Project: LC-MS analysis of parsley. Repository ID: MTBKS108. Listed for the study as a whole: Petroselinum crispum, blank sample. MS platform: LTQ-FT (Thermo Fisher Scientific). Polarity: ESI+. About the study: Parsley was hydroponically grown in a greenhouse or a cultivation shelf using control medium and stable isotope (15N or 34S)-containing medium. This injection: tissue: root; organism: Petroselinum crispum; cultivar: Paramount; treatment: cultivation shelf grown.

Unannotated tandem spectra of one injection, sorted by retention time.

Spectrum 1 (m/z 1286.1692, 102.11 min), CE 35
560.7467 <34>
723.9091 <58>
762.1512 <18>
792.3990 <49>
908.9395 <47>
935.7203 <52>
963.1123 <38>
1016.6139 <25>
1052.7288 <100>
1063.4448 <69>
1066.6990 <22>
1068.2704 <18>
1086.6414 <44>
1099.3800 <35>
1127.3053 <56>
1190.4688 <48>
1241.3958 <59>
1269.5231 <27>

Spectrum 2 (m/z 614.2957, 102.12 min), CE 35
282.2553 <16>
308.7759 <10>
327.2468 <10>
359.4238 <10>
369.1500 <18>
370.2579 <12>
404.3647 <12>
525.4850 <11>
529.3276 <11>
537.9740 <12>
550.8312 <17>
553.5071 <18>
555.5107 <18>
567.4833 <12>
578.5837 <12>
585.5745 <23>
595.5068 <100>
596.5833 <70>

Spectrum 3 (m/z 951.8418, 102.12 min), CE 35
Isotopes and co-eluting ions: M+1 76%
431.1678 <35>
465.2570 <6>
551.6704 <6>
620.0129 <9>
635.5431 <8>
683.1690 <6>
697.5007 <11>
701.4490 <15>
777.7150 <7>
821.9072 <6>
890.7255 <6>
893.8778 <7>
906.0189 <6>
916.5095 <6>
932.7549 <23>
933.7977 <17>
935.1772 <40>
935.9974 <100>

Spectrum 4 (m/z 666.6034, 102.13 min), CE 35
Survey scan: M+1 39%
416.3513 <25>
424.2876 <28>
461.7604 <24>
490.5688 <31>
565.5339 <30>
566.5777 <21>
602.7762 <22>
606.3212 <59>
608.6545 <46>
609.7186 <67>
610.5972 <51>
621.5833 <32>
625.7619 <27>
632.2573 <21>
638.7001 <45>
647.7203 <100>
648.7538 <98>
649.7337 <70>

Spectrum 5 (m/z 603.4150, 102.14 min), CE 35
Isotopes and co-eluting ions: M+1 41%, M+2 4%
286.2130 <6>
343.3262 <5>
345.3498 <15>
346.3386 <4>
358.2568 <4>
409.3786 <12>
425.5025 <8>
426.3559 <7>
449.4525 <5>
451.3864 <17>
477.3356 <7>
526.6766 <7>
557.6315 <4>
561.6015 <4>
567.4610 <5>
584.7908 <19>
585.5528 <100>
586.4766 <5>

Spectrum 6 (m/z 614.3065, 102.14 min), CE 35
267.0467 <12>
421.3790 <12>
423.0695 <12>
425.1340 <11>
441.3093 <14>
483.1514 <21>
529.5076 <19>
545.4659 <14>
554.6551 <11>
555.4581 <14>
567.3698 <22>
568.3184 <20>
569.5062 <22>
577.7687 <17>
585.2021 <30>
595.5760 <100>
596.5156 <54>
597.2982 <23>

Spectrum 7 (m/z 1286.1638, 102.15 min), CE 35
541.4137 <16>
660.7047 <55>
722.4720 <28>
774.4657 <46>
812.8561 <33>
939.6877 <32>
984.8735 <16>
1041.7234 <25>
1155.8965 <17>
1179.8850 <42>
1210.7726 <33>
1214.7272 <48>
1221.8462 <21>
1222.8403 <37>
1226.0089 <59>
1242.6917 <100>
1244.1952 <27>
1267.3090 <85>

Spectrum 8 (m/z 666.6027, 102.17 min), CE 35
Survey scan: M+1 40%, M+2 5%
200.1682 <19>
341.6664 <14>
363.9081 <22>
441.1069 <11>
444.3521 <12>
449.4148 <12>
487.4984 <13>
548.2684 <20>
554.6917 <17>
606.5603 <51>
608.6560 <33>
609.3724 <23>
610.6014 <12>
624.2450 <11>
638.3181 <36>
647.9525 <67>
648.5701 <72>
649.8206 <100>

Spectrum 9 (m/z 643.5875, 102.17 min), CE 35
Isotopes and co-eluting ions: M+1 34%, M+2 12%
313.3630 <12>
376.1650 <10>
459.3097 <10>
515.4759 <17>
532.7188 <13>
545.9009 <10>
555.5403 <11>
583.4619 <14>
585.6494 <47>
586.5329 <29>
598.6088 <21>
599.7539 <16>
601.6339 <14>
609.6909 <22>
616.5842 <11>
625.7593 <47>
626.5185 <100>
627.4995 <70>

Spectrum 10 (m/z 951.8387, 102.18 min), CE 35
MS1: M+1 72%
431.1563 <18>
433.3748 <7>
448.9502 <9>
461.3192 <5>
577.5965 <6>
591.2356 <5>
696.0748 <5>
697.6205 <11>
701.4869 <10>
716.0635 <5>
741.6250 <5>
797.7721 <6>
837.7023 <7>
877.7220 <5>
889.7643 <10>
933.4601 <26>
934.1992 <19>
935.8447 <100>

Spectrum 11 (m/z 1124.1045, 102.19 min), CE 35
475.4007 <56>
524.5244 <97>
525.5999 <100>
628.8143 <31>
686.4211 <32>
737.0707 <36>
759.7411 <37>
869.6573 <50>
881.9613 <58>
917.4457 <44>
923.6223 <23>
925.7971 <36>
1033.3605 <30>
1037.3396 <50>
1078.0571 <26>
1095.9919 <27>
1096.5956 <39>
1105.7639 <83>

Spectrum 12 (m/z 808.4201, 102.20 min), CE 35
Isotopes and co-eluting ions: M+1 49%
388.4108 <3>
400.4250 <2>
405.4020 <3>
420.4078 <2>
430.4918 <3>
431.3242 <4>
491.4013 <11>
501.5290 <3>
534.5419 <5>
548.4771 <4>
560.4641 <3>
566.4150 <100>
578.4396 <4>
705.5823 <2>
733.5475 <7>
738.6161 <2>
789.6431 <2>
790.4845 <6>
